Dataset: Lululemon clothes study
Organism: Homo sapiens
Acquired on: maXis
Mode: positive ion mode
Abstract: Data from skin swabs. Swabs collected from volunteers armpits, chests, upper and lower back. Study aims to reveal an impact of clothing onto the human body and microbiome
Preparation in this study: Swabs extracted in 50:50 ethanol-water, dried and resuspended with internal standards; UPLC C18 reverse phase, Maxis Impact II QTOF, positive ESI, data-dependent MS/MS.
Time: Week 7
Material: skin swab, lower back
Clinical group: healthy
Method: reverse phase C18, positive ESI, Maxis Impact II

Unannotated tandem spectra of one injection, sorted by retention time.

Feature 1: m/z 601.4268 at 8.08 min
#m/e,Rel. Int.
601.430,100
599.426,6
97.103,4
185.118,4
88.052,3
302.152,3
581.448,3
349.183,3
533.311,3
562.422,3
319.110,3
343.180,3
161.133,3
582.510,3
598.501,3
511.333,2
233.011,2
495.596,2
542.414,2
583.602,2
595.735,2
541.416,2
544.442,2
369.249,2
453.364,2
511.509,2
455.253,2
598.473,2

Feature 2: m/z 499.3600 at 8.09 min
#m/e,Rel. Int.
499.365,100
497.362,19
253.117,18
97.101,14
107.967,13
293.178,11
359.219,10
240.920,8
472.330,8
332.993,8
377.221,8
442.243,8
328.983,7
477.995,7
496.346,7
313.842,7
496.567,7
415.051,6
320.867,5
344.158,5
493.125,5
497.318,5
444.721,5
268.256,5
375.282,5
497.273,3
450.042,2

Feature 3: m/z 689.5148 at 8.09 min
#m/e,Rel. Int.
689.520,100
117.094,11
687.502,11
685.954,8
687.132,7
186.128,6
686.796,5
686.116,5
240.982,5
77.057,5
278.985,5
429.273,5
365.132,4
495.986,4
169.125,4
187.126,4
561.228,4
625.928,4
686.925,4
687.558,4
450.363,4
652.969,4
686.163,4
251.194,4
438.240,3
546.326,3
180.204,3
241.146,3

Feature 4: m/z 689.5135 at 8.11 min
#m/e,Rel. Int.
689.517,100
687.132,5
317.185,5
131.081,4
686.115,4
299.082,4
472.827,4
686.801,4
686.472,4
687.463,4
290.202,4
151.112,4
117.090,4
653.437,4
197.229,3
455.248,3
333.175,3
671.484,3
343.202,3
346.212,3
484.736,3
632.932,3
159.137,3
393.020,3
445.271,3
273.932,3
331.730,3
447.268,3

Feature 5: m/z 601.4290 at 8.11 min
#m/e,Rel. Int.
601.426,100
395.301,12
572.856,12
240.244,11
382.780,11
413.271,10
583.885,10
599.356,10
564.493,10
231.124,9
599.452,9
535.972,9
599.834,9
265.929,8
376.242,8
407.406,8
557.382,8
581.443,8
274.275,7
354.340,7
407.321,7
541.370,7
566.714,7
587.152,7
299.279,6
266.111,6
266.065,6
556.468,6

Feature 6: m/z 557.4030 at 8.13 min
#m/e,Rel. Int.
557.403,100
409.273,3
447.775,3
555.425,3
519.693,3
554.412,3
351.777,3
505.352,3
485.306,3
497.378,3
524.366,2
95.085,2
499.278,2
554.542,2
293.140,2
308.908,2
440.807,2
87.037,2
286.276,2
412.761,2
495.400,2
553.442,2
264.152,2
359.827,2
475.286,2
492.700,2
522.375,2
554.459,2

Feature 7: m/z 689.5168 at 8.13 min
#m/e,Rel. Int.
689.517,100
687.460,6
686.458,6
623.419,6
521.879,5
175.145,5
179.043,5
221.128,4
414.782,4
687.501,4
245.002,4
131.035,3
289.933,3
292.218,3
333.215,3
341.411,3
686.141,3
604.755,3
666.503,3
360.326,3
233.172,3
686.350,3
687.138,3
133.088,3
520.474,3
107.085,3
454.411,3
685.463,3

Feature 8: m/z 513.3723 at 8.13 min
#m/e,Rel. Int.
513.376,100
115.074,26
173.153,25
115.111,21
233.175,20
147.102,17
274.261,16
496.371,16
365.291,15
153.094,14
173.187,14
493.151,14
347.283,14
231.195,13
454.908,13
99.080,13
307.249,13
371.245,13
500.386,13
174.155,12
231.275,12
369.252,12
101.096,12
180.915,12
249.215,12
272.256,12
81.030,11
218.203,11

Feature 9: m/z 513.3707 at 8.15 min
#m/e,Rel. Int.
513.375,100
115.111,28
81.032,26
233.173,15
175.133,14
117.090,14
173.150,12
289.232,10
331.207,10
214.160,10
291.216,10
371.240,8
116.117,7
272.697,7
427.311,7
215.166,6
160.139,6
115.076,6
173.113,6
245.825,6
349.260,6
387.316,6
487.359,6
97.101,5
312.229,5
231.189,5
255.170,5
272.205,5

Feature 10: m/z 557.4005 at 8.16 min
#m/e,Rel. Int.
557.401,100
554.431,25
170.105,22
524.858,22
524.352,19
525.356,18
474.292,17
268.997,15
375.235,15
421.138,14
423.138,13
511.400,13
555.557,13
352.794,12
526.287,12
304.187,11
240.889,11
435.268,11
462.269,11
532.354,11
555.408,11
521.397,10
555.336,10
554.398,10
499.264,9
541.393,9
503.353,8
551.289,7

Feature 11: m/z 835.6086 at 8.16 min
#m/e,Rel. Int.
835.607,100
184.885,6
796.554,5
411.354,5
437.860,5
499.283,5
544.367,5
467.309,5
554.375,5
832.627,4
735.539,4
831.638,4
369.972,4
717.498,4
737.127,4
307.995,4
349.264,4
321.162,4
401.338,4
640.192,4
819.149,4
342.770,3
316.302,3
338.719,3
455.231,3
824.641,3
833.564,3
833.588,3

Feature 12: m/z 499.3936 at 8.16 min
#m/e,Rel. Int.
499.398,100
117.090,22
175.134,19
133.082,16
177.114,15
420.370,14
496.780,14
116.115,14
455.435,13
274.169,12
419.381,12
293.201,12
497.286,12
173.141,11
175.023,11
184.891,11
388.854,10
463.314,8
472.329,8
497.375,8
245.145,8
333.160,8
347.795,7
378.261,7
315.279,7
111.122,7
413.311,6
432.716,6
